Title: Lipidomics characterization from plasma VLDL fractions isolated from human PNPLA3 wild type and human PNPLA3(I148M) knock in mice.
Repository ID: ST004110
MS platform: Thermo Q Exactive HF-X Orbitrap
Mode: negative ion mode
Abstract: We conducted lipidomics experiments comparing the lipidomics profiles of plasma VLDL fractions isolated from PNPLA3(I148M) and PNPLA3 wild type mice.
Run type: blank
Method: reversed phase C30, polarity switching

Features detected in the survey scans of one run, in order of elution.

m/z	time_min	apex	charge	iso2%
372.1270	15.94	6.1e4	-	-
814.6000	15.94	5.6e4	-	-
248.8297	15.97	1.1e5	-	-
218.0780	15.97	8.0e4	-	-
290.1193	15.97	7.5e4	-	-
212.9647	15.97	5.2e4	-	-
224.9009	15.98	1.5e5	-	-
362.9416	15.98	8.2e4	-	-
317.9653	15.98	6.2e4	-	-
228.9051	15.98	5.8e4	-	-
253.1447	16.00	9.3e4	-	-
287.0695	16.00	7.9e4	-	-
232.9318	16.00	7.2e4	-	-
237.0755	16.00	6.9e4	-	-
582.8815	16.00	5.3e4	-	-
362.8758	16.01	9.2e4	-	-
209.1541	16.01	8.0e4	-	-
610.8427	16.01	6.3e4	-	-
249.1176	16.03	1.2e5	-	-
317.0965	16.04	9.3e4	-	-
355.0868	16.04	6.8e4	-	-
482.9571	16.04	6.8e4	-	-
840.9458	16.04	6.8e4	-	-
560.8763	16.06	1.3e5	-	-
358.8990	16.06	1.1e5	-	-
371.9012	16.07	8.0e4	-	-
756.9450	16.07	7.2e4	-	-
500.9062	16.08	7.6e4	-	-
258.9162	16.11	1.1e5	-	-
652.8285	16.11	9.3e4	-	-
334.0264	16.11	8.3e4	-	-
472.9356	16.11	5.2e4	-	-
483.4424	16.13	1.1e5	-	-
267.0677	16.13	9.1e4	-	-
280.0898	16.13	7.1e4	-	-
582.9085	16.13	7.0e4	-	-
468.4498	16.13	5.8e4	-	-
709.6472	16.14	7.8e4	-	-
238.0078	16.16	9.5e4	-	-
228.9053	16.16	8.6e4	-	-
